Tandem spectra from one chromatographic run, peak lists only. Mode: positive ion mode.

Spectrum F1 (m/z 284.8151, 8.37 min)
80.947/849, 85.104/528, 109.101/1000, 115.053/415, 115.971/528, 127.146/566, 137.137/472, 162.902/302, 174.960/566, 196.072/453, 216.921/528, 218.913/509, 229.887/377, 234.876/585, 240.233/396, 243.884/509, 244.883/359, 251.911/717, 257.886/472, 261.863/396, 261.891/717, 262.894/302, 266.282/925, 269.291/377, 279.908/755, 280.906/566, 283.095/717

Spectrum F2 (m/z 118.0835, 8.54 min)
76.935/1000, 104.934/219

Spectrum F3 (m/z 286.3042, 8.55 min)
80.942/529, 118.890/470, 136.088/735, 184.889/735, 210.881/500, 228.891/470, 230.899/735, 233.895/500, 237.909/618, 241.028/706, 241.839/529, 244.124/970, 248.909/853, 261.892/1000, 263.888/529, 279.907/970, 280.909/706, 281.896/529

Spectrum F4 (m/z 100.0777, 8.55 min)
83.086/177, 84.045/183, 88.007/216, 97.009/732, 98.009/255, 100.077/1000

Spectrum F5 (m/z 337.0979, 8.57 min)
150.077/400, 177.170/725, 184.890/1000, 186.884/425, 203.034/500, 204.889/725, 209.111/425, 251.087/575, 306.124/550, 335.220/475

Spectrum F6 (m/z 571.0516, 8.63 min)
81.030/78, 137.048/89, 140.960/78, 175.137/111, 182.895/96, 184.891/174, 193.033/148, 200.954/156, 218.917/89, 226.956/126, 252.100/81, 272.157/96, 281.909/130, 282.285/119, 338.108/107, 342.747/96, 352.801/81, 359.780/107, 369.780/78, 378.827/100, 430.744/78, 483.754/78, 502.274/89, 509.431/133, 537.068/115, 557.419/119, 568.916/81, 571.055/1000

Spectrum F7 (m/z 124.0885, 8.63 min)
84.045/13, 124.088/1000

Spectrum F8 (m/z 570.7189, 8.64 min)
87.046/53, 90.977/70, 165.093/55, 183.076/98, 184.891/68, 200.898/58, 233.175/90, 236.988/75, 244.163/118, 285.254/63, 285.821/58, 311.313/68, 313.179/58, 342.776/95, 343.766/55, 363.175/65, 409.769/73, 414.728/60, 414.979/90, 503.304/58, 527.277/75, 528.308/70, 537.451/53, 551.569/53, 567.797/53, 568.361/53, 568.565/211, 570.713/1000

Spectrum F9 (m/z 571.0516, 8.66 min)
81.030/76, 97.067/68, 117.091/136, 128.959/79, 137.140/73, 157.104/79, 162.907/71, 175.141/71, 182.899/71, 184.891/226, 200.957/79, 231.059/68, 236.235/65, 268.227/68, 282.274/130, 302.177/68, 328.239/68, 337.263/82, 371.163/71, 371.241/76, 404.723/79, 410.761/133, 434.237/82, 553.448/104, 566.005/96, 568.575/71, 569.466/102, 571.054/1000

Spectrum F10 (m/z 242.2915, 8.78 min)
85.105/1000, 184.889/586

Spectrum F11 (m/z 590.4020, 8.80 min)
115.078/33, 143.828/57, 163.155/55, 175.141/37, 184.891/48, 226.955/61, 236.240/67, 248.163/33, 264.266/207, 265.273/49, 282.274/41, 284.810/41, 310.296/61, 336.259/37, 343.172/71, 352.804/109, 384.738/39, 418.785/39, 430.793/36, 447.715/33, 480.792/35, 506.217/37, 576.502/34, 576.572/210, 587.550/1000, 588.423/41, 588.555/470, 590.402/800

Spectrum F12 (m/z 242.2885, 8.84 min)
85.101/238, 167.110/58, 184.893/70, 200.107/50, 216.131/43, 226.111/48, 238.882/38, 242.285/1000

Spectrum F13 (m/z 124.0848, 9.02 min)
82.068/12, 83.049/13, 83.065/12, 84.056/22, 100.949/13, 115.966/10, 116.960/15, 121.966/9, 124.088/1000

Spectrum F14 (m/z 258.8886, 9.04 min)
85.101/79, 90.977/1000, 120.989/66, 159.095/69, 190.155/76, 191.020/73, 199.073/101, 240.239/69, 240.271/57, 253.908/63, 257.161/91

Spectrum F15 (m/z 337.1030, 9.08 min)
81.070/51, 97.086/63, 114.096/69, 151.075/36, 184.887/32, 200.958/45, 249.141/47, 253.113/53, 266.977/34, 270.987/39, 271.028/47, 314.697/34, 335.151/45, 335.232/43, 337.103/1000

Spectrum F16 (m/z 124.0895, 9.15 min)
83.063/27, 116.975/6, 124.088/1000

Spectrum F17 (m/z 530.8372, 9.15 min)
90.975/89, 135.118/49, 158.965/241, 186.900/45, 190.896/64, 192.905/51, 222.939/43, 226.952/1000, 227.958/87, 264.926/42, 268.936/60, 283.826/49, 284.814/59, 306.176/42, 315.259/45, 320.862/40, 324.785/47, 334.965/36, 352.801/64, 361.184/60, 362.886/38, 366.979/43, 395.007/42, 395.784/55, 396.842/38, 401.741/42, 459.768/45, 463.116/43

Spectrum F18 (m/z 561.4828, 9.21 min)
80.948/39, 90.980/41, 107.092/44, 137.134/54, 158.965/272, 195.978/57, 199.949/39, 226.907/52, 226.952/231, 229.046/39, 281.892/43, 284.859/44, 310.312/116, 326.874/139, 326.913/68, 364.914/46, 392.953/43, 393.090/48, 396.781/59, 423.379/39, 426.986/76, 444.721/39, 495.160/44, 518.986/55, 559.328/102, 559.380/187, 559.515/207, 561.483/1000

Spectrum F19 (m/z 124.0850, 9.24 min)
83.060/18, 107.060/24, 124.089/1000

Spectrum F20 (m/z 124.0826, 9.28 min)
82.977/296, 83.063/1000, 115.957/245, 115.974/316

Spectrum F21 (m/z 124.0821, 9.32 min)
83.061/1000, 107.059/354, 119.945/380

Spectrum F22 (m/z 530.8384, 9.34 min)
80.949/98, 90.976/544, 131.052/74, 147.005/98, 148.958/60, 154.959/71, 158.964/676, 190.863/92, 190.906/289, 191.913/164, 192.893/65, 200.958/57, 218.929/92, 226.786/60, 226.952/1000, 227.958/170, 260.879/71, 292.942/65, 296.872/54, 301.215/71, 324.829/65, 338.178/80, 354.813/74, 362.901/128, 420.787/71, 507.335/77, 528.333/57, 529.283/95

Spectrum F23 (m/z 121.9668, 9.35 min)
81.070/85, 95.088/91, 98.924/72, 121.967/1000

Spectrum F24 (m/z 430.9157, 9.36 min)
90.976/420, 111.120/84, 137.138/107, 158.967/438, 159.120/78, 168.032/64, 172.980/81, 184.868/64, 184.889/183, 193.120/90, 226.913/58, 226.954/1000, 228.997/87, 253.004/70, 294.933/58, 320.865/156, 336.323/64, 355.415/81, 362.941/61, 364.929/64, 371.150/55, 388.990/78, 405.978/58, 428.315/96, 428.405/113, 429.273/93, 429.322/249, 429.371/244

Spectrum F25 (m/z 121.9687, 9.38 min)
121.078/146, 121.941/190, 121.968/1000, 122.071/399, 122.097/120

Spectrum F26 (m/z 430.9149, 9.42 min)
90.979/126, 92.980/139, 105.918/57, 158.934/60, 158.965/344, 182.900/153, 190.022/60, 191.887/49, 198.990/49, 208.060/85, 226.907/49, 226.953/1000, 227.960/55, 229.084/52, 250.893/57, 262.991/90, 277.130/46, 315.179/57, 337.338/60, 345.153/52, 361.156/49, 362.936/109, 365.008/46, 384.868/55, 428.284/63, 428.338/52, 429.304/158, 429.359/57

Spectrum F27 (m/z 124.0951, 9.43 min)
83.060/700, 84.063/360, 107.061/1000

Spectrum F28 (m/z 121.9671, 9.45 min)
121.047/98, 121.935/128, 121.966/1000, 122.070/226, 122.099/192

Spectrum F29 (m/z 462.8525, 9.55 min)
90.958/36, 90.978/249, 146.913/31, 158.965/671, 180.083/30, 191.017/27, 208.909/26, 226.882/26, 226.952/1000, 238.960/32, 256.961/27, 261.220/27, 268.962/48, 293.088/31, 294.948/32, 295.945/28, 296.063/27, 298.980/35, 326.874/32, 328.938/44, 338.991/39, 346.926/35, 352.002/28, 393.048/48, 407.022/37, 460.292/32, 460.806/31, 461.254/36

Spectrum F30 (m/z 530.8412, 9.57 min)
84.083/45, 90.977/185, 107.087/35, 149.138/48, 158.965/209, 159.963/39, 173.080/34, 190.932/43, 191.901/51, 208.913/39, 224.085/42, 226.903/47, 226.953/1000, 228.960/43, 238.184/34, 280.272/40, 281.958/45, 292.301/40, 326.885/58, 326.947/42, 362.936/90, 397.306/48, 475.006/45, 478.305/58, 483.948/37, 490.996/35, 528.081/34, 528.541/45

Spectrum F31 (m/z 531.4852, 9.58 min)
90.978/210, 132.986/75, 133.977/28, 158.923/32, 158.963/211, 178.899/33, 184.888/45, 196.860/27, 200.950/32, 226.950/580, 227.958/33, 228.951/35, 257.098/28, 294.941/67, 352.800/28, 354.971/32, 360.996/30, 364.160/40, 378.923/27, 413.032/23, 418.782/24, 426.805/31, 445.997/51, 464.995/23, 528.390/28, 529.317/24, 529.399/34, 531.486/1000

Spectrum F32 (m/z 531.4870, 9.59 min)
90.977/125, 158.967/163, 171.021/17, 175.081/13, 199.998/14, 216.921/10, 223.953/11, 226.953/496, 227.961/32, 228.951/20, 229.004/15, 229.963/10, 243.946/13, 256.948/19, 270.973/24, 279.126/10, 286.994/18, 294.920/11, 294.982/10, 344.236/11, 362.926/35, 367.279/13, 368.975/14, 394.890/10, 404.972/10, 488.091/16, 528.788/14, 531.486/1000

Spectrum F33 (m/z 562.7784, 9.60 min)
80.950/89, 90.978/561, 115.111/95, 132.989/89, 140.067/82, 158.924/79, 158.964/1000, 226.949/639, 259.014/102, 266.983/105, 270.977/89, 282.276/98, 299.310/157, 311.302/98, 326.881/325, 352.811/157, 357.148/85, 358.164/85, 362.924/282, 426.944/98, 429.347/98, 430.940/92, 515.333/102, 559.385/246, 559.517/604, 559.860/121, 560.381/134, 560.513/305

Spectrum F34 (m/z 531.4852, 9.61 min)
81.087/35, 90.977/190, 142.940/24, 148.933/24, 158.967/176, 184.861/25, 185.890/22, 213.982/27, 226.891/32, 226.953/745, 228.966/27, 256.960/38, 320.029/26, 329.242/22, 339.195/22, 351.852/30, 352.808/27, 362.917/43, 394.921/24, 420.796/25, 463.110/23, 487.128/28, 488.810/29, 508.930/34, 529.114/23, 529.264/35, 529.462/30, 531.485/1000

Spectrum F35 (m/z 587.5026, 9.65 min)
82.947/29, 92.982/33, 108.954/42, 158.964/86, 185.889/60, 216.922/126, 226.935/44, 226.955/51, 254.948/30, 263.243/56, 274.936/31, 284.807/30, 285.051/38, 331.268/66, 352.000/33, 352.800/38, 352.901/107, 353.814/30, 354.893/44, 384.962/34, 405.035/43, 420.948/30, 518.984/30, 531.392/33, 542.529/30, 556.839/38, 585.390/39, 587.498/1000

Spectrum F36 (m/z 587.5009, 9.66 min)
90.982/54, 120.070/40, 150.929/25, 158.966/53, 189.012/27, 216.927/63, 218.923/61, 256.969/36, 258.200/26, 274.093/25, 325.061/38, 331.266/112, 349.931/33, 351.222/38, 352.732/26, 352.901/128, 375.952/34, 416.983/46, 417.220/25, 421.242/25, 430.930/27, 454.893/28, 543.955/36, 544.965/49, 582.430/45, 584.478/53, 585.481/28, 587.503/1000

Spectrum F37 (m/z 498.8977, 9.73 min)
90.976/375, 97.859/81, 158.964/308, 162.057/54, 190.904/66, 220.947/93, 226.952/1000, 227.955/66, 236.138/48, 243.244/41, 245.014/50, 252.849/50, 255.255/45, 262.973/86, 263.088/59, 293.074/57, 335.183/50, 362.937/161, 366.116/36, 374.736/48, 418.949/45, 431.031/41, 433.016/61, 453.247/45, 496.328/45, 496.357/77, 497.201/68, 497.271/57

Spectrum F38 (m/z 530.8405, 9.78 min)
82.897/48, 90.977/199, 91.981/23, 120.989/25, 158.965/299, 200.957/23, 226.894/36, 226.952/1000, 227.958/46, 230.026/31, 267.988/26, 268.965/30, 296.846/26, 309.131/23, 326.918/35, 326.988/23, 331.225/32, 345.168/32, 362.937/43, 363.087/25, 394.853/31, 403.123/26, 443.908/26, 459.983/26, 462.972/25, 527.430/39, 529.264/26, 530.840/32

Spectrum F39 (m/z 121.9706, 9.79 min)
120.985/50, 121.916/75, 121.969/1000, 122.098/249

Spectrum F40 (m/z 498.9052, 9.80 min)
90.977/310, 101.072/44, 140.066/53, 149.068/60, 158.963/161, 184.887/55, 191.907/53, 226.893/57, 226.952/1000, 262.965/51, 265.133/53, 294.942/113, 299.121/46, 320.824/57, 333.018/53, 362.192/51, 362.893/55, 362.922/71, 363.920/85, 364.890/44, 369.190/101, 395.264/46, 429.025/71, 431.075/60, 433.023/53, 450.987/83, 454.924/64, 496.552/64

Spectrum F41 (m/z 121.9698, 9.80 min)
106.051/53, 121.967/1000

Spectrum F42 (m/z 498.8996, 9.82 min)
90.977/188, 135.005/46, 140.070/64, 158.963/323, 159.965/87, 160.969/43, 193.010/51, 226.951/1000, 227.953/39, 261.111/69, 295.209/39, 320.871/39, 329.135/37, 362.921/99, 363.926/39, 364.947/37, 382.967/43, 419.238/59, 425.256/39, 427.914/37, 430.912/46, 455.952/50, 459.014/62, 496.324/64, 496.567/46, 496.830/55, 497.016/57, 497.295/43

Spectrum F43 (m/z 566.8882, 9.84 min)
90.976/254, 158.965/184, 195.963/63, 226.953/1000, 264.273/63, 265.030/63, 282.291/92, 294.936/65, 295.899/65, 296.936/75, 333.022/92, 343.065/123, 360.147/61, 362.926/366, 363.928/131, 367.166/77, 368.241/77, 380.223/65, 414.933/68, 430.912/150, 431.875/63, 452.826/70, 498.899/80, 525.006/85, 530.371/65, 548.536/75, 564.326/85, 564.378/94

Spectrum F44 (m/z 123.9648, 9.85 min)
83.063/538, 92.890/260, 105.045/308, 107.067/308, 108.043/163, 123.967/1000

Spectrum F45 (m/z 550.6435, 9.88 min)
90.978/1000, 106.970/306, 107.972/347, 132.967/458, 140.074/306, 158.966/389, 174.938/320, 187.043/320, 191.093/542, 213.008/306, 226.954/889, 242.775/458, 278.975/306, 280.889/292, 298.345/653, 299.349/625, 304.976/361, 316.983/320, 323.072/320, 326.840/320, 338.099/292, 344.225/542, 378.981/347, 413.226/375, 535.018/347, 548.319/320, 548.485/320, 548.555/375

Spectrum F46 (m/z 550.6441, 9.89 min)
90.975/367, 107.970/214, 146.941/224, 158.952/214, 211.116/265, 214.150/235, 218.923/551, 226.927/255, 226.963/429, 255.150/245, 284.290/275, 294.941/347, 298.350/1000, 306.845/286, 312.008/255, 323.240/245, 341.342/214, 343.223/265, 348.927/306, 416.968/245, 426.157/224, 480.910/255, 482.101/235, 506.976/265, 508.003/224, 530.536/265, 547.347/235, 548.369/326

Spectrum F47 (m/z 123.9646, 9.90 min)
82.939/200, 83.063/426, 101.865/287, 107.065/452, 123.967/1000

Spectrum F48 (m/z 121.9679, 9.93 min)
121.077/70, 121.967/1000, 122.067/71, 122.097/220

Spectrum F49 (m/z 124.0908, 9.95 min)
82.065/7, 83.062/35, 124.088/1000

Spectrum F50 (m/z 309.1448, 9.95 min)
90.977/488, 116.070/535, 125.021/698, 125.982/535, 158.966/1000, 171.064/535, 237.121/977, 251.169/512

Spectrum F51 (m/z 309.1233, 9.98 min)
90.978/630, 117.994/354, 168.096/369, 172.988/1000, 193.171/446, 193.192/292, 195.975/246, 240.975/784, 241.044/354, 241.078/261, 268.265/323, 268.302/277, 307.146/492

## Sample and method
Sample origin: Homo sapiens
Instrument: impact
Clinical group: healthy
Method: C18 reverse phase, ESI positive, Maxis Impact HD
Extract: ethanol-water (9:1)
Time: day 2
Material: feces
Title: Malawi Legume Study
